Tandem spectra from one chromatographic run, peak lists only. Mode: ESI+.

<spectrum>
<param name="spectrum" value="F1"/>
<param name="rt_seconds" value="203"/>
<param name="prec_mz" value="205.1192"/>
<peakList>
<p moz="104.895" rel="11"/>
<p moz="137.060" rel="82"/>
<p moz="149.142" rel="81"/>
<p moz="160.067" rel="37"/>
<p moz="163.016" rel="93"/>
<p moz="164.046" rel="58"/>
<p moz="165.088" rel="68"/>
<p moz="174.158" rel="100"/>
<p moz="175.083" rel="79"/>
<p moz="178.119" rel="86"/>
<p moz="179.069" rel="65"/>
<p moz="190.891" rel="23"/>
</peakList>
</spectrum>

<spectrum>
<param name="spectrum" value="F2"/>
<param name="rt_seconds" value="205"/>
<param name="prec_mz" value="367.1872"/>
<peakList>
<p moz="95.106" rel="39"/>
<p moz="137.116" rel="34"/>
<p moz="192.117" rel="36"/>
<p moz="215.174" rel="31"/>
<p moz="223.098" rel="35"/>
<p moz="233.218" rel="38"/>
<p moz="251.133" rel="100"/>
<p moz="291.156" rel="35"/>
<p moz="309.168" rel="58"/>
<p moz="313.028" rel="32"/>
<p moz="314.061" rel="35"/>
<p moz="349.199" rel="38"/>
<p moz="351.173" rel="32"/>
<p moz="365.195" rel="97"/>
</peakList>
</spectrum>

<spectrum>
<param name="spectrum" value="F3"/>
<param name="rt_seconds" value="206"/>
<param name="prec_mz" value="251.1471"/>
<peakList>
<p moz="91.915" rel="52"/>
<p moz="133.011" rel="92"/>
<p moz="156.154" rel="92"/>
<p moz="167.073" rel="90"/>
<p moz="189.092" rel="81"/>
<p moz="191.026" rel="69"/>
<p moz="191.106" rel="58"/>
<p moz="193.997" rel="92"/>
<p moz="225.868" rel="90"/>
<p moz="234.118" rel="69"/>
<p moz="238.938" rel="83"/>
<p moz="249.112" rel="69"/>
<p moz="249.150" rel="100"/>
<p moz="249.228" rel="87"/>
</peakList>
</spectrum>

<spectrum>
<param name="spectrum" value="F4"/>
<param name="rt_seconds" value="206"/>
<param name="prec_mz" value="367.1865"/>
<peakList>
<p moz="100.998" rel="49"/>
<p moz="168.080" rel="42"/>
<p moz="210.108" rel="36"/>
<p moz="225.109" rel="42"/>
<p moz="229.197" rel="53"/>
<p moz="251.129" rel="86"/>
<p moz="252.135" rel="37"/>
<p moz="263.168" rel="41"/>
<p moz="287.160" rel="39"/>
<p moz="293.146" rel="100"/>
<p moz="309.159" rel="63"/>
<p moz="325.329" rel="41"/>
<p moz="357.970" rel="43"/>
<p moz="365.196" rel="94"/>
</peakList>
</spectrum>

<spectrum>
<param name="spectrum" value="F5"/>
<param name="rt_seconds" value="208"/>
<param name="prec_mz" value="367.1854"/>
<peakList>
<p moz="141.077" rel="62"/>
<p moz="171.112" rel="45"/>
<p moz="177.056" rel="54"/>
<p moz="207.079" rel="49"/>
<p moz="251.066" rel="44"/>
<p moz="251.127" rel="100"/>
<p moz="252.126" rel="48"/>
<p moz="280.152" rel="52"/>
<p moz="281.196" rel="60"/>
<p moz="303.189" rel="48"/>
<p moz="305.025" rel="85"/>
<p moz="309.161" rel="47"/>
<p moz="309.311" rel="49"/>
<p moz="365.240" rel="53"/>
</peakList>
</spectrum>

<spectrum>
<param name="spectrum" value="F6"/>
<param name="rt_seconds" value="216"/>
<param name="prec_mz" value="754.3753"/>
<peakList>
<p moz="102.057" rel="57"/>
<p moz="132.117" rel="73"/>
<p moz="279.164" rel="59"/>
<p moz="323.197" rel="68"/>
<p moz="400.169" rel="65"/>
<p moz="424.934" rel="61"/>
<p moz="438.237" rel="58"/>
<p moz="440.297" rel="57"/>
<p moz="455.169" rel="62"/>
<p moz="503.607" rel="85"/>
<p moz="549.790" rel="62"/>
<p moz="665.600" rel="70"/>
<p moz="669.332" rel="62"/>
<p moz="751.941" rel="100"/>
</peakList>
</spectrum>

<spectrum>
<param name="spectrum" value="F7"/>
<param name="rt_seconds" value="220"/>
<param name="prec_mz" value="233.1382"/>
<peakList>
<p moz="136.127" rel="59"/>
<p moz="155.061" rel="100"/>
<p moz="163.112" rel="96"/>
<p moz="189.056" rel="72"/>
<p moz="205.082" rel="98"/>
<p moz="217.120" rel="63"/>
<p moz="220.133" rel="91"/>
<p moz="231.134" rel="100"/>
</peakList>
</spectrum>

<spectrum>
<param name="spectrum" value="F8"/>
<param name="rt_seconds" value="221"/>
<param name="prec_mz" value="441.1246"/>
<peakList>
<p moz="144.087" rel="51"/>
<p moz="209.085" rel="44"/>
<p moz="223.059" rel="54"/>
<p moz="232.125" rel="44"/>
<p moz="245.990" rel="46"/>
<p moz="349.113" rel="44"/>
<p moz="356.048" rel="45"/>
<p moz="363.006" rel="49"/>
<p moz="384.195" rel="55"/>
<p moz="389.182" rel="47"/>
<p moz="407.241" rel="48"/>
<p moz="424.118" rel="50"/>
<p moz="433.181" rel="53"/>
<p moz="439.225" rel="100"/>
</peakList>
</spectrum>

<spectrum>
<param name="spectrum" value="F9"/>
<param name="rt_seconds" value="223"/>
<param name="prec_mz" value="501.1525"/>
<peakList>
<p moz="155.076" rel="17"/>
<p moz="175.104" rel="17"/>
<p moz="222.026" rel="15"/>
<p moz="266.981" rel="18"/>
<p moz="325.199" rel="18"/>
<p moz="343.120" rel="16"/>
<p moz="348.753" rel="18"/>
<p moz="412.171" rel="16"/>
<p moz="426.288" rel="18"/>
<p moz="431.270" rel="19"/>
<p moz="441.150" rel="100"/>
<p moz="442.152" rel="40"/>
<p moz="459.142" rel="15"/>
<p moz="459.193" rel="16"/>
</peakList>
</spectrum>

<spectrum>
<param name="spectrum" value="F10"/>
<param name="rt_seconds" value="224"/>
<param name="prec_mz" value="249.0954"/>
<peakList>
<p moz="107.051" rel="67"/>
<p moz="135.167" rel="78"/>
<p moz="143.999" rel="64"/>
<p moz="149.137" rel="78"/>
<p moz="151.122" rel="73"/>
<p moz="158.986" rel="75"/>
<p moz="164.021" rel="91"/>
<p moz="188.078" rel="100"/>
<p moz="191.067" rel="75"/>
<p moz="198.081" rel="78"/>
<p moz="233.114" rel="58"/>
<p moz="234.133" rel="55"/>
<p moz="246.983" rel="82"/>
<p moz="247.124" rel="71"/>
</peakList>
</spectrum>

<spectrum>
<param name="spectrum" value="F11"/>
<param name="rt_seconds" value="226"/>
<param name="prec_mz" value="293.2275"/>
<peakList>
<p moz="98.096" rel="25"/>
<p moz="107.086" rel="26"/>
<p moz="115.101" rel="23"/>
<p moz="115.910" rel="22"/>
<p moz="140.107" rel="42"/>
<p moz="142.127" rel="54"/>
<p moz="160.136" rel="100"/>
<p moz="160.167" rel="26"/>
<p moz="161.137" rel="26"/>
<p moz="219.191" rel="26"/>
<p moz="239.067" rel="26"/>
<p moz="260.094" rel="22"/>
<p moz="273.219" rel="39"/>
<p moz="291.158" rel="30"/>
</peakList>
</spectrum>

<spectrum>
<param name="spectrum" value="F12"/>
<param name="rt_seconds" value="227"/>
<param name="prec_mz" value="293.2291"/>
<peakList>
<p moz="93.079" rel="32"/>
<p moz="117.067" rel="22"/>
<p moz="142.135" rel="20"/>
<p moz="154.057" rel="25"/>
<p moz="160.136" rel="100"/>
<p moz="163.117" rel="22"/>
<p moz="187.026" rel="24"/>
<p moz="235.114" rel="20"/>
<p moz="247.111" rel="25"/>
<p moz="251.087" rel="23"/>
<p moz="252.920" rel="23"/>
<p moz="260.116" rel="23"/>
<p moz="273.219" rel="19"/>
<p moz="275.135" rel="23"/>
</peakList>
</spectrum>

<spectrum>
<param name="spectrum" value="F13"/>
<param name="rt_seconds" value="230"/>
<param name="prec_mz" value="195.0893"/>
<peakList>
<p moz="94.880" rel="41"/>
<p moz="114.979" rel="56"/>
<p moz="133.086" rel="57"/>
<p moz="133.942" rel="24"/>
<p moz="137.101" rel="100"/>
<p moz="144.066" rel="76"/>
<p moz="157.020" rel="49"/>
<p moz="162.059" rel="97"/>
<p moz="175.000" rel="82"/>
<p moz="176.029" rel="69"/>
<p moz="177.110" rel="68"/>
<p moz="192.980" rel="57"/>
<p moz="193.014" rel="81"/>
<p moz="193.169" rel="37"/>
</peakList>
</spectrum>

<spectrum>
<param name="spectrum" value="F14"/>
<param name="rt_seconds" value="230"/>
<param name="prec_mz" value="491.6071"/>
<peakList>
<p moz="155.101" rel="70"/>
<p moz="189.072" rel="59"/>
<p moz="236.006" rel="83"/>
<p moz="243.065" rel="59"/>
<p moz="266.142" rel="67"/>
<p moz="295.159" rel="62"/>
<p moz="310.186" rel="69"/>
<p moz="333.232" rel="73"/>
<p moz="368.680" rel="64"/>
<p moz="369.093" rel="60"/>
<p moz="409.121" rel="65"/>
<p moz="488.321" rel="100"/>
<p moz="489.253" rel="62"/>
<p moz="489.320" rel="68"/>
</peakList>
</spectrum>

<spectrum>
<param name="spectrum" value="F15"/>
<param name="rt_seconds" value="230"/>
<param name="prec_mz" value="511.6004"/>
<peakList>
<p moz="124.087" rel="50"/>
<p moz="126.105" rel="55"/>
<p moz="171.083" rel="50"/>
<p moz="177.082" rel="59"/>
<p moz="213.144" rel="46"/>
<p moz="221.146" rel="50"/>
<p moz="308.093" rel="53"/>
<p moz="318.199" rel="50"/>
<p moz="425.239" rel="48"/>
<p moz="462.122" rel="51"/>
<p moz="468.738" rel="47"/>
<p moz="505.787" rel="50"/>
<p moz="505.966" rel="47"/>
<p moz="509.271" rel="100"/>
</peakList>
</spectrum>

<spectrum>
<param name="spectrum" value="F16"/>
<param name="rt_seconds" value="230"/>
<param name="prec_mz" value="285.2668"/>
<peakList>
<p moz="89.074" rel="60"/>
<p moz="90.042" rel="58"/>
<p moz="117.094" rel="69"/>
<p moz="133.070" rel="85"/>
<p moz="133.109" rel="57"/>
<p moz="163.145" rel="58"/>
<p moz="173.095" rel="57"/>
<p moz="181.164" rel="57"/>
<p moz="188.176" rel="63"/>
<p moz="207.141" rel="84"/>
<p moz="243.251" rel="100"/>
<p moz="246.111" rel="63"/>
<p moz="249.146" rel="73"/>
<p moz="283.150" rel="60"/>
</peakList>
</spectrum>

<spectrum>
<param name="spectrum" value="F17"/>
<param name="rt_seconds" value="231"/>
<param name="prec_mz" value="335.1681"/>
<peakList>
<p moz="83.080" rel="97"/>
<p moz="93.977" rel="84"/>
<p moz="114.089" rel="69"/>
<p moz="122.032" rel="86"/>
<p moz="151.041" rel="81"/>
<p moz="164.993" rel="62"/>
<p moz="165.095" rel="90"/>
<p moz="190.125" rel="79"/>
<p moz="193.999" rel="100"/>
<p moz="262.077" rel="66"/>
<p moz="291.148" rel="66"/>
<p moz="306.161" rel="72"/>
<p moz="315.196" rel="79"/>
<p moz="333.199" rel="66"/>
</peakList>
</spectrum>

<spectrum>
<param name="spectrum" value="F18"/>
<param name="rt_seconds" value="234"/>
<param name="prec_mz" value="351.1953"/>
<peakList>
<p moz="93.885" rel="28"/>
<p moz="128.059" rel="27"/>
<p moz="131.010" rel="26"/>
<p moz="190.097" rel="45"/>
<p moz="207.147" rel="38"/>
<p moz="217.175" rel="32"/>
<p moz="277.884" rel="31"/>
<p moz="289.135" rel="32"/>
<p moz="291.080" rel="42"/>
<p moz="298.191" rel="27"/>
<p moz="308.271" rel="37"/>
<p moz="333.212" rel="29"/>
<p moz="349.163" rel="28"/>
<p moz="349.199" rel="100"/>
</peakList>
</spectrum>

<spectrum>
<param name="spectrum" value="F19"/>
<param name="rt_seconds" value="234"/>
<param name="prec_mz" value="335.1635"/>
<peakList>
<p moz="93.987" rel="42"/>
<p moz="137.062" rel="45"/>
<p moz="160.066" rel="56"/>
<p moz="172.044" rel="50"/>
<p moz="173.082" rel="50"/>
<p moz="201.134" rel="51"/>
<p moz="205.016" rel="38"/>
<p moz="232.810" rel="35"/>
<p moz="256.986" rel="39"/>
<p moz="272.181" rel="31"/>
<p moz="273.230" rel="34"/>
<p moz="290.181" rel="34"/>
<p moz="307.109" rel="41"/>
<p moz="333.205" rel="100"/>
</peakList>
</spectrum>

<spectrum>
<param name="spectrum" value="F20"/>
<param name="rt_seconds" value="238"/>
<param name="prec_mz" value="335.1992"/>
<peakList>
<p moz="98.905" rel="63"/>
<p moz="117.069" rel="61"/>
<p moz="164.967" rel="77"/>
<p moz="167.083" rel="100"/>
<p moz="202.109" rel="58"/>
<p moz="252.167" rel="63"/>
<p moz="267.127" rel="77"/>
<p moz="277.175" rel="98"/>
<p moz="277.218" rel="56"/>
<p moz="289.179" rel="56"/>
<p moz="302.669" rel="63"/>
<p moz="304.149" rel="79"/>
<p moz="333.112" rel="56"/>
<p moz="333.208" rel="87"/>
</peakList>
</spectrum>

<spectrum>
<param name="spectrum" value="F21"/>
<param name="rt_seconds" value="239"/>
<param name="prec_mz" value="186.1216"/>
<peakList>
<p moz="113.962" rel="32"/>
<p moz="127.101" rel="29"/>
<p moz="128.102" rel="21"/>
<p moz="137.174" rel="24"/>
<p moz="141.131" rel="26"/>
<p moz="145.104" rel="55"/>
<p moz="145.126" rel="34"/>
<p moz="163.116" rel="100"/>
<p moz="165.113" rel="27"/>
<p moz="165.139" rel="22"/>
<p moz="171.101" rel="27"/>
<p moz="172.910" rel="37"/>
<p moz="174.094" rel="29"/>
<p moz="184.112" rel="24"/>
</peakList>
</spectrum>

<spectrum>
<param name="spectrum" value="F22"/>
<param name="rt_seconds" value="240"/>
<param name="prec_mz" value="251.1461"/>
<peakList>
<p moz="91.057" rel="85"/>
<p moz="105.047" rel="26"/>
<p moz="123.124" rel="68"/>
<p moz="143.922" rel="11"/>
<p moz="177.071" rel="66"/>
<p moz="189.138" rel="100"/>
<p moz="191.108" rel="68"/>
<p moz="193.996" rel="47"/>
<p moz="217.190" rel="85"/>
<p moz="234.154" rel="85"/>
<p moz="249.137" rel="85"/>
</peakList>
</spectrum>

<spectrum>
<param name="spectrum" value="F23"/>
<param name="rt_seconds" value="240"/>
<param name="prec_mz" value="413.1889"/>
<peakList>
<p moz="133.105" rel="78"/>
<p moz="199.029" rel="84"/>
<p moz="207.133" rel="100"/>
<p moz="217.128" rel="80"/>
<p moz="248.104" rel="86"/>
<p moz="258.056" rel="78"/>
<p moz="274.231" rel="98"/>
<p moz="308.069" rel="86"/>
<p moz="319.241" rel="98"/>
<p moz="359.266" rel="84"/>
<p moz="366.125" rel="88"/>
<p moz="408.080" rel="82"/>
<p moz="411.192" rel="98"/>
<p moz="411.344" rel="98"/>
</peakList>
</spectrum>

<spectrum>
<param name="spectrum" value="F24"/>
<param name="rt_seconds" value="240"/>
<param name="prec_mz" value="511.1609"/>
<peakList>
<p moz="107.090" rel="84"/>
<p moz="121.097" rel="67"/>
<p moz="137.066" rel="67"/>
<p moz="149.030" rel="76"/>
<p moz="239.076" rel="76"/>
<p moz="240.139" rel="79"/>
<p moz="251.122" rel="66"/>
<p moz="263.038" rel="73"/>
<p moz="277.142" rel="69"/>
<p moz="327.128" rel="67"/>
<p moz="327.204" rel="67"/>
<p moz="343.136" rel="97"/>
<p moz="362.077" rel="100"/>
<p moz="362.214" rel="67"/>
</peakList>
</spectrum>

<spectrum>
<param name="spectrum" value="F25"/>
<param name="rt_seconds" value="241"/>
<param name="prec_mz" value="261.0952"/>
<peakList>
<p moz="95.088" rel="65"/>
<p moz="136.078" rel="69"/>
<p moz="166.975" rel="78"/>
<p moz="177.050" rel="64"/>
<p moz="187.107" rel="100"/>
<p moz="193.016" rel="64"/>
<p moz="199.102" rel="76"/>
<p moz="203.075" rel="65"/>
<p moz="211.130" rel="78"/>
<p moz="243.127" rel="88"/>
<p moz="257.114" rel="71"/>
<p moz="259.081" rel="84"/>
<p moz="259.138" rel="78"/>
<p moz="259.183" rel="84"/>
</peakList>
</spectrum>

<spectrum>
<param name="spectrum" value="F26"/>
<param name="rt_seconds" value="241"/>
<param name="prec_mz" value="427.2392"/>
<peakList>
<p moz="109.066" rel="61"/>
<p moz="211.072" rel="67"/>
<p moz="218.076" rel="59"/>
<p moz="235.096" rel="67"/>
<p moz="253.851" rel="59"/>
<p moz="273.108" rel="65"/>
<p moz="322.098" rel="68"/>
<p moz="338.908" rel="55"/>
<p moz="380.655" rel="67"/>
<p moz="388.115" rel="69"/>
<p moz="395.116" rel="56"/>
<p moz="409.126" rel="100"/>
<p moz="411.129" rel="65"/>
<p moz="425.247" rel="63"/>
</peakList>
</spectrum>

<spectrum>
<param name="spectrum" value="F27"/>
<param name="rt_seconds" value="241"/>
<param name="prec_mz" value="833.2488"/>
<peakList>
<p moz="286.121" rel="42"/>
<p moz="334.061" rel="43"/>
<p moz="371.107" rel="51"/>
<p moz="387.135" rel="58"/>
<p moz="404.142" rel="40"/>
<p moz="411.213" rel="42"/>
<p moz="431.956" rel="42"/>
<p moz="447.154" rel="42"/>
<p moz="527.282" rel="47"/>
<p moz="603.235" rel="41"/>
<p moz="635.216" rel="46"/>
<p moz="724.725" rel="42"/>
<p moz="819.915" rel="40"/>
<p moz="831.285" rel="100"/>
</peakList>
</spectrum>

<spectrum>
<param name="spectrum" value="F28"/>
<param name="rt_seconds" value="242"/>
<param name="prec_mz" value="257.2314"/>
<peakList>
<p moz="101.064" rel="98"/>
<p moz="103.078" rel="98"/>
<p moz="111.120" rel="86"/>
<p moz="125.133" rel="80"/>
<p moz="177.169" rel="92"/>
<p moz="192.997" rel="90"/>
<p moz="197.096" rel="80"/>
<p moz="215.212" rel="78"/>
<p moz="221.075" rel="80"/>
<p moz="238.108" rel="98"/>
<p moz="238.221" rel="73"/>
<p moz="255.117" rel="98"/>
<p moz="255.235" rel="75"/>
<p moz="255.264" rel="100"/>
</peakList>
</spectrum>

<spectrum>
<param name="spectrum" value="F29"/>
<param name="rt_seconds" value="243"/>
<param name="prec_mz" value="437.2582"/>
<peakList>
<p moz="167.070" rel="29"/>
<p moz="185.096" rel="38"/>
<p moz="209.917" rel="27"/>
<p moz="225.075" rel="42"/>
<p moz="266.142" rel="31"/>
<p moz="270.729" rel="32"/>
<p moz="289.074" rel="28"/>
<p moz="350.975" rel="36"/>
<p moz="377.202" rel="38"/>
<p moz="391.222" rel="38"/>
<p moz="403.838" rel="32"/>
<p moz="434.220" rel="29"/>
<p moz="435.230" rel="100"/>
<p moz="435.270" rel="64"/>
</peakList>
</spectrum>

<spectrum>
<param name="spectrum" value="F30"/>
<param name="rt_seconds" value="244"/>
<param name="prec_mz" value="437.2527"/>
<peakList>
<p moz="205.053" rel="24"/>
<p moz="235.801" rel="24"/>
<p moz="279.882" rel="25"/>
<p moz="285.083" rel="29"/>
<p moz="291.084" rel="28"/>
<p moz="295.843" rel="27"/>
<p moz="363.120" rel="26"/>
<p moz="391.384" rel="27"/>
<p moz="417.232" rel="47"/>
<p moz="423.279" rel="25"/>
<p moz="435.166" rel="29"/>
<p moz="435.232" rel="100"/>
<p moz="435.269" rel="30"/>
<p moz="435.363" rel="24"/>
</peakList>
</spectrum>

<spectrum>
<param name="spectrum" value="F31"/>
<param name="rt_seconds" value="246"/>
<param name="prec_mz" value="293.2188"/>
<peakList>
<p moz="97.064" rel="53"/>
<p moz="98.992" rel="49"/>
<p moz="142.123" rel="100"/>
<p moz="160.135" rel="80"/>
<p moz="170.212" rel="48"/>
<p moz="191.020" rel="57"/>
<p moz="199.150" rel="63"/>
<p moz="220.094" rel="54"/>
<p moz="251.107" rel="48"/>
<p moz="253.104" rel="49"/>
<p moz="271.116" rel="55"/>
<p moz="273.221" rel="54"/>
<p moz="282.167" rel="66"/>
<p moz="291.234" rel="53"/>
</peakList>
</spectrum>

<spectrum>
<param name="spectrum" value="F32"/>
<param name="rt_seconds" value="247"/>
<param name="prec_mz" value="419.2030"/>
<peakList>
<p moz="94.037" rel="28"/>
<p moz="125.055" rel="28"/>
<p moz="151.004" rel="32"/>
<p moz="181.047" rel="25"/>
<p moz="213.114" rel="100"/>
<p moz="226.894" rel="24"/>
<p moz="227.128" rel="44"/>
<p moz="231.126" rel="24"/>
<p moz="294.073" rel="25"/>
<p moz="384.212" rel="25"/>
<p moz="401.216" rel="28"/>
<p moz="401.295" rel="25"/>
<p moz="417.181" rel="27"/>
<p moz="417.232" rel="40"/>
</peakList>
</spectrum>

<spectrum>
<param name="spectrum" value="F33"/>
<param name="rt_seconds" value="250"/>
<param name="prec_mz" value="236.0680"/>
<peakList>
<p moz="105.039" rel="46"/>
<p moz="117.104" rel="47"/>
<p moz="145.020" rel="100"/>
<p moz="148.116" rel="58"/>
<p moz="153.097" rel="35"/>
<p moz="158.968" rel="40"/>
<p moz="163.076" rel="93"/>
<p moz="167.003" rel="43"/>
<p moz="174.938" rel="57"/>
<p moz="177.010" rel="59"/>
<p moz="191.125" rel="42"/>
<p moz="215.016" rel="46"/>
<p moz="219.147" rel="50"/>
<p moz="223.083" rel="75"/>
</peakList>
</spectrum>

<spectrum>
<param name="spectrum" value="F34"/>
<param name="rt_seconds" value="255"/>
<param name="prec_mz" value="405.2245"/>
<peakList>
<p moz="120.092" rel="12"/>
<p moz="178.087" rel="18"/>
<p moz="217.145" rel="14"/>
<p moz="225.219" rel="14"/>
<p moz="227.129" rel="33"/>
<p moz="245.139" rel="28"/>
<p moz="367.966" rel="13"/>
<p moz="369.230" rel="26"/>
<p moz="371.111" rel="13"/>
<p moz="381.238" rel="16"/>
<p moz="385.267" rel="13"/>
<p moz="387.139" rel="15"/>
<p moz="387.237" rel="100"/>
<p moz="388.252" rel="20"/>
</peakList>
</spectrum>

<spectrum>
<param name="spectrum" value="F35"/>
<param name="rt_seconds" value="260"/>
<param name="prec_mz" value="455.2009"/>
<peakList>
<p moz="161.093" rel="59"/>
<p moz="188.105" rel="74"/>
<p moz="221.155" rel="62"/>
<p moz="232.127" rel="67"/>
<p moz="236.003" rel="100"/>
<p moz="265.108" rel="59"/>
<p moz="279.828" rel="81"/>
<p moz="291.176" rel="62"/>
<p moz="325.084" rel="74"/>
<p moz="409.674" rel="65"/>
<p moz="417.256" rel="72"/>
<p moz="439.737" rel="67"/>
<p moz="452.235" rel="73"/>
<p moz="453.209" rel="78"/>
</peakList>
</spectrum>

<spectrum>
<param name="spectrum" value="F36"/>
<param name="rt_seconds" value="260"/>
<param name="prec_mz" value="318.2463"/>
<peakList>
<p moz="100.876" rel="86"/>
<p moz="123.082" rel="82"/>
<p moz="149.132" rel="74"/>
<p moz="185.096" rel="71"/>
<p moz="196.982" rel="55"/>
<p moz="199.171" rel="100"/>
<p moz="200.179" rel="68"/>
<p moz="211.092" rel="78"/>
<p moz="218.091" rel="55"/>
<p moz="234.943" rel="62"/>
<p moz="277.225" rel="57"/>
<p moz="295.210" rel="52"/>
<p moz="316.208" rel="62"/>
<p moz="316.243" rel="54"/>
</peakList>
</spectrum>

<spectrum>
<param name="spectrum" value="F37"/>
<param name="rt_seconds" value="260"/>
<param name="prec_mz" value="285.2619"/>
<peakList>
<p moz="121.104" rel="54"/>
<p moz="126.099" rel="64"/>
<p moz="131.106" rel="67"/>
<p moz="166.987" rel="58"/>
<p moz="175.078" rel="53"/>
<p moz="209.191" rel="49"/>
<p moz="223.094" rel="49"/>
<p moz="240.892" rel="51"/>
<p moz="249.180" rel="49"/>
<p moz="253.097" rel="73"/>
<p moz="267.163" rel="62"/>
<p moz="283.003" rel="50"/>
<p moz="283.151" rel="100"/>
<p moz="283.254" rel="58"/>
</peakList>
</spectrum>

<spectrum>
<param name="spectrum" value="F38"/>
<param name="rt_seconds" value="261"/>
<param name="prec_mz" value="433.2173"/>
<peakList>
<p moz="107.086" rel="17"/>
<p moz="154.099" rel="16"/>
<p moz="165.853" rel="19"/>
<p moz="171.099" rel="18"/>
<p moz="208.082" rel="20"/>
<p moz="227.129" rel="90"/>
<p moz="245.138" rel="98"/>
<p moz="246.142" rel="18"/>
<p moz="284.102" rel="19"/>
<p moz="397.223" rel="21"/>
<p moz="398.227" rel="26"/>
<p moz="415.230" rel="100"/>
<p moz="416.242" rel="38"/>
<p moz="431.141" rel="21"/>
</peakList>
</spectrum>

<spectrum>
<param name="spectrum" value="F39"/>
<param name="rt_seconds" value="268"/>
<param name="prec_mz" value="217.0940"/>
<peakList>
<p moz="88.003" rel="91"/>
<p moz="169.885" rel="9"/>
<p moz="175.001" rel="51"/>
<p moz="178.983" rel="64"/>
<p moz="186.072" rel="49"/>
<p moz="192.130" rel="75"/>
<p moz="215.091" rel="100"/>
<p moz="215.121" rel="55"/>
</peakList>
</spectrum>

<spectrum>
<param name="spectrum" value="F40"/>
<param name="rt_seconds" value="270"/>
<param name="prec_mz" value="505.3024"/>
<peakList>
<p moz="207.783" rel="38"/>
<p moz="259.718" rel="39"/>
<p moz="265.150" rel="39"/>
<p moz="292.914" rel="43"/>
<p moz="301.365" rel="35"/>
<p moz="309.167" rel="36"/>
<p moz="368.837" rel="35"/>
<p moz="400.100" rel="45"/>
<p moz="419.230" rel="34"/>
<p moz="455.261" rel="34"/>
<p moz="462.850" rel="36"/>
<p moz="467.318" rel="35"/>
<p moz="503.288" rel="100"/>
<p moz="503.789" rel="47"/>
</peakList>
</spectrum>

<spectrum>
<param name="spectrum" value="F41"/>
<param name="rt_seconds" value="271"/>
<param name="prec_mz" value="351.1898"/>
<peakList>
<p moz="191.161" rel="82"/>
<p moz="193.006" rel="89"/>
<p moz="218.194" rel="80"/>
<p moz="227.062" rel="80"/>
<p moz="235.038" rel="84"/>
<p moz="245.073" rel="85"/>
<p moz="248.051" rel="87"/>
<p moz="263.109" rel="84"/>
<p moz="284.089" rel="93"/>
<p moz="313.176" rel="87"/>
<p moz="331.151" rel="85"/>
<p moz="333.103" rel="87"/>
<p moz="333.167" rel="95"/>
<p moz="344.703" rel="100"/>
</peakList>
</spectrum>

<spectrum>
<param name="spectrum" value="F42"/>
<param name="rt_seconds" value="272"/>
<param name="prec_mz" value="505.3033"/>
<peakList>
<p moz="102.071" rel="66"/>
<p moz="160.803" rel="78"/>
<p moz="175.102" rel="70"/>
<p moz="221.125" rel="84"/>
<p moz="237.178" rel="72"/>
<p moz="265.160" rel="72"/>
<p moz="270.805" rel="72"/>
<p moz="351.258" rel="70"/>
<p moz="366.194" rel="66"/>
<p moz="450.164" rel="78"/>
<p moz="472.265" rel="76"/>
<p moz="483.746" rel="84"/>
<p moz="484.245" rel="78"/>
<p moz="503.296" rel="100"/>
</peakList>
</spectrum>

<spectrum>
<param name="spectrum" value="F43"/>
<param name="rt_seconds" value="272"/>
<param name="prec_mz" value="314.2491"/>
<peakList>
<p moz="96.080" rel="67"/>
<p moz="115.035" rel="76"/>
<p moz="127.895" rel="87"/>
<p moz="212.059" rel="81"/>
<p moz="221.001" rel="72"/>
<p moz="225.076" rel="89"/>
<p moz="242.089" rel="100"/>
<p moz="245.067" rel="70"/>
<p moz="253.297" rel="74"/>
<p moz="278.260" rel="89"/>
<p moz="292.005" rel="76"/>
<p moz="296.258" rel="89"/>
<p moz="297.155" rel="63"/>
<p moz="312.166" rel="67"/>
</peakList>
</spectrum>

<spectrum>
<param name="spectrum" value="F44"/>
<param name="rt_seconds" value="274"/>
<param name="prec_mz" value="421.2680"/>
<peakList>
<p moz="97.071" rel="46"/>
<p moz="153.053" rel="47"/>
<p moz="227.167" rel="48"/>
<p moz="261.150" rel="55"/>
<p moz="293.186" rel="51"/>
<p moz="340.184" rel="45"/>
<p moz="377.672" rel="52"/>
<p moz="381.230" rel="48"/>
<p moz="387.112" rel="60"/>
<p moz="401.287" rel="54"/>
<p moz="403.303" rel="49"/>
<p moz="418.151" rel="47"/>
<p moz="419.237" rel="100"/>
<p moz="419.282" rel="70"/>
</peakList>
</spectrum>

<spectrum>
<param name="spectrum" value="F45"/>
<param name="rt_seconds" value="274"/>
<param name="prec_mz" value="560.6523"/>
<peakList>
<p moz="124.098" rel="77"/>
<p moz="155.101" rel="65"/>
<p moz="221.137" rel="100"/>
<p moz="236.122" rel="64"/>
<p moz="277.822" rel="69"/>
<p moz="281.833" rel="73"/>
<p moz="283.854" rel="66"/>
<p moz="395.243" rel="63"/>
<p moz="404.843" rel="94"/>
<p moz="405.876" rel="71"/>
<p moz="434.371" rel="60"/>
<p moz="545.361" rel="78"/>
<p moz="553.978" rel="67"/>
<p moz="556.824" rel="64"/>
</peakList>
</spectrum>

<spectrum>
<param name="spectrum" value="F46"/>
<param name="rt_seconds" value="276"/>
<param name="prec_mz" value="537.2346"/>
<peakList>
<p moz="177.124" rel="50"/>
<p moz="215.136" rel="50"/>
<p moz="223.145" rel="54"/>
<p moz="237.221" rel="46"/>
<p moz="315.003" rel="51"/>
<p moz="333.112" rel="47"/>
<p moz="385.723" rel="51"/>
<p moz="400.224" rel="48"/>
<p moz="443.929" rel="48"/>
<p moz="502.005" rel="58"/>
<p moz="512.005" rel="46"/>
<p moz="519.332" rel="61"/>
<p moz="535.237" rel="72"/>
<p moz="535.324" rel="100"/>
</peakList>
</spectrum>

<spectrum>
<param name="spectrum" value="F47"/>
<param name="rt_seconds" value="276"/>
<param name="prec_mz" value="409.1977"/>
<peakList>
<p moz="135.013" rel="79"/>
<p moz="144.109" rel="76"/>
<p moz="167.111" rel="89"/>
<p moz="192.937" rel="68"/>
<p moz="233.126" rel="68"/>
<p moz="237.148" rel="77"/>
<p moz="251.223" rel="71"/>
<p moz="288.209" rel="68"/>
<p moz="297.094" rel="98"/>
<p moz="342.247" rel="87"/>
<p moz="346.701" rel="81"/>
<p moz="406.254" rel="71"/>
<p moz="407.233" rel="100"/>
<p moz="407.281" rel="74"/>
</peakList>
</spectrum>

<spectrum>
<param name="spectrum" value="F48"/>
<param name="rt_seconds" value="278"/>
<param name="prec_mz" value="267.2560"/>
<peakList>
<p moz="112.998" rel="100"/>
<p moz="133.105" rel="62"/>
<p moz="207.136" rel="74"/>
<p moz="215.753" rel="48"/>
<p moz="216.112" rel="85"/>
<p moz="247.124" rel="84"/>
<p moz="265.180" rel="79"/>
</peakList>
</spectrum>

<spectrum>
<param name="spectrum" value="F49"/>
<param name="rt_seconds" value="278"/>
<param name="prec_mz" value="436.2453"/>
<peakList>
<p moz="256.098" rel="100"/>
<p moz="266.026" rel="69"/>
<p moz="269.037" rel="54"/>
<p moz="299.076" rel="65"/>
<p moz="309.171" rel="78"/>
<p moz="311.948" rel="50"/>
<p moz="320.134" rel="63"/>
<p moz="359.108" rel="50"/>
<p moz="367.391" rel="64"/>
<p moz="377.220" rel="53"/>
<p moz="410.150" rel="62"/>
<p moz="417.257" rel="60"/>
<p moz="420.283" rel="86"/>
<p moz="433.211" rel="59"/>
</peakList>
</spectrum>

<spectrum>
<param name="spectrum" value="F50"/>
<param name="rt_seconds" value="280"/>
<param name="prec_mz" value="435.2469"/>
<peakList>
<p moz="199.009" rel="53"/>
<p moz="226.077" rel="61"/>
<p moz="241.186" rel="54"/>
<p moz="250.921" rel="61"/>
<p moz="267.095" rel="62"/>
<p moz="296.083" rel="57"/>
<p moz="333.207" rel="68"/>
<p moz="344.293" rel="76"/>
<p moz="356.909" rel="60"/>
<p moz="358.083" rel="68"/>
<p moz="365.201" rel="61"/>
<p moz="417.269" rel="68"/>
<p moz="433.202" rel="56"/>
<p moz="433.263" rel="100"/>
</peakList>
</spectrum>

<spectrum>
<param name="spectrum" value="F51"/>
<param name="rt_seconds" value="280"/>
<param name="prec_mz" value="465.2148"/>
<peakList>
<p moz="177.032" rel="46"/>
<p moz="184.088" rel="66"/>
<p moz="218.953" rel="53"/>
<p moz="225.019" rel="55"/>
<p moz="251.167" rel="50"/>
<p moz="261.920" rel="62"/>
<p moz="308.167" rel="64"/>
<p moz="348.229" rel="47"/>
<p moz="354.204" rel="71"/>
<p moz="427.230" rel="63"/>
<p moz="432.747" rel="75"/>
<p moz="447.294" rel="47"/>
<p moz="449.286" rel="62"/>
<p moz="463.239" rel="100"/>
</peakList>
</spectrum>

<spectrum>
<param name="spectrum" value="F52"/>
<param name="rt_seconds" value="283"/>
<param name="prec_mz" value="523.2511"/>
<peakList>
<p moz="124.080" rel="33"/>
<p moz="133.091" rel="27"/>
<p moz="149.128" rel="35"/>
<p moz="184.107" rel="28"/>
<p moz="193.128" rel="27"/>
<p moz="204.780" rel="43"/>
<p moz="249.146" rel="30"/>
<p moz="274.805" rel="32"/>
<p moz="368.444" rel="32"/>
<p moz="437.225" rel="33"/>
<p moz="441.789" rel="30"/>
<p moz="453.226" rel="34"/>
<p moz="479.193" rel="31"/>
<p moz="521.339" rel="100"/>
</peakList>
</spectrum>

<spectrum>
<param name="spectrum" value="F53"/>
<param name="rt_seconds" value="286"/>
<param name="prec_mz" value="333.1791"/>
<peakList>
<p moz="137.034" rel="54"/>
<p moz="149.060" rel="77"/>
<p moz="165.897" rel="75"/>
<p moz="168.075" rel="54"/>
<p moz="171.101" rel="88"/>
<p moz="175.993" rel="65"/>
<p moz="223.137" rel="91"/>
<p moz="261.148" rel="74"/>
<p moz="267.098" rel="62"/>
<p moz="279.230" rel="62"/>
<p moz="305.692" rel="100"/>
<p moz="314.265" rel="82"/>
<p moz="317.211" rel="54"/>
<p moz="331.157" rel="66"/>
</peakList>
</spectrum>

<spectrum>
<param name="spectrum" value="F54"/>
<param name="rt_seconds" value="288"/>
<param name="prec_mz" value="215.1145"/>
<peakList>
<p moz="105.057" rel="100"/>
<p moz="112.928" rel="35"/>
<p moz="128.984" rel="35"/>
<p moz="129.057" rel="34"/>
<p moz="131.092" rel="22"/>
<p moz="150.934" rel="47"/>
<p moz="152.935" rel="42"/>
<p moz="174.988" rel="35"/>
<p moz="196.145" rel="48"/>
<p moz="197.113" rel="36"/>
<p moz="202.123" rel="55"/>
<p moz="213.083" rel="56"/>
<p moz="213.138" rel="36"/>
</peakList>
</spectrum>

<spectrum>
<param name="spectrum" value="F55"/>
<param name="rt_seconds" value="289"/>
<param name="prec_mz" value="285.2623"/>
<peakList>
<p moz="100.076" rel="89"/>
<p moz="101.062" rel="79"/>
<p moz="139.049" rel="75"/>
<p moz="205.969" rel="86"/>
<p moz="224.105" rel="89"/>
<p moz="225.028" rel="80"/>
<p moz="232.228" rel="98"/>
<p moz="240.233" rel="88"/>
<p moz="241.235" rel="75"/>
<p moz="243.239" rel="82"/>
<p moz="249.184" rel="80"/>
<p moz="255.102" rel="75"/>
<p moz="255.188" rel="100"/>
<p moz="267.000" rel="71"/>
</peakList>
</spectrum>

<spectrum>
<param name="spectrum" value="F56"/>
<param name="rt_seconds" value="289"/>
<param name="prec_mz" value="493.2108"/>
<peakList>
<p moz="167.067" rel="63"/>
<p moz="183.106" rel="87"/>
<p moz="193.058" rel="100"/>
<p moz="202.134" rel="72"/>
<p moz="292.141" rel="72"/>
<p moz="295.043" rel="68"/>
<p moz="327.096" rel="72"/>
<p moz="356.213" rel="67"/>
<p moz="356.999" rel="73"/>
<p moz="386.087" rel="62"/>
<p moz="392.976" rel="100"/>
<p moz="459.095" rel="78"/>
<p moz="459.261" rel="65"/>
<p moz="491.218" rel="90"/>
</peakList>
</spectrum>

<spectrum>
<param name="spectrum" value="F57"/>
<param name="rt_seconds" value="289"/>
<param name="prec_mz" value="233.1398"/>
<peakList>
<p moz="100.918" rel="77"/>
<p moz="100.972" rel="77"/>
<p moz="128.941" rel="75"/>
<p moz="156.109" rel="92"/>
<p moz="169.126" rel="83"/>
<p moz="187.010" rel="100"/>
<p moz="189.075" rel="62"/>
<p moz="194.005" rel="60"/>
<p moz="203.256" rel="68"/>
<p moz="209.154" rel="79"/>
<p moz="210.021" rel="34"/>
<p moz="217.108" rel="79"/>
<p moz="231.089" rel="96"/>
</peakList>
</spectrum>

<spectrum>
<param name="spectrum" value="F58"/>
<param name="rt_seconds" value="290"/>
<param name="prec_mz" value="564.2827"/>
<peakList>
<p moz="104.897" rel="61"/>
<p moz="193.119" rel="65"/>
<p moz="231.982" rel="66"/>
<p moz="249.284" rel="67"/>
<p moz="326.726" rel="63"/>
<p moz="327.129" rel="71"/>
<p moz="364.220" rel="65"/>
<p moz="371.145" rel="100"/>
<p moz="445.326" rel="61"/>
<p moz="501.051" rel="69"/>
<p moz="549.295" rel="63"/>
<p moz="561.306" rel="77"/>
<p moz="561.847" rel="83"/>
<p moz="562.286" rel="67"/>
</peakList>
</spectrum>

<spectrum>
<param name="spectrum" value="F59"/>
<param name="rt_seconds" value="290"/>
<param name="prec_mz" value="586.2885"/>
<peakList>
<p moz="141.096" rel="39"/>
<p moz="299.703" rel="39"/>
<p moz="338.268" rel="35"/>
<p moz="341.937" rel="53"/>
<p moz="347.183" rel="40"/>
<p moz="371.241" rel="37"/>
<p moz="392.069" rel="37"/>
<p moz="446.267" rel="47"/>
<p moz="479.715" rel="56"/>
<p moz="502.160" rel="36"/>
<p moz="575.839" rel="100"/>
<p moz="583.832" rel="84"/>
<p moz="584.317" rel="42"/>
<p moz="584.364" rel="38"/>
</peakList>
</spectrum>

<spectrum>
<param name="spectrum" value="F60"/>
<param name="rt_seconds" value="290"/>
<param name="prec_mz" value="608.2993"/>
<peakList>
<p moz="127.115" rel="41"/>
<p moz="133.100" rel="34"/>
<p moz="171.145" rel="37"/>
<p moz="224.100" rel="34"/>
<p moz="237.120" rel="44"/>
<p moz="274.195" rel="41"/>
<p moz="281.175" rel="33"/>
<p moz="309.171" rel="38"/>
<p moz="334.174" rel="41"/>
<p moz="463.253" rel="36"/>
<p moz="550.270" rel="35"/>
<p moz="593.374" rel="41"/>
<p moz="605.855" rel="34"/>
<p moz="606.364" rel="100"/>
</peakList>
</spectrum>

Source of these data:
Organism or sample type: Homo sapiens
MS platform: maXis
Sample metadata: method: electrospray ionization (positive), C18 reverse phase, maXis Impact; clinical group: healthy; material: skin swab; extract: ethanol-water (1:1)
Title: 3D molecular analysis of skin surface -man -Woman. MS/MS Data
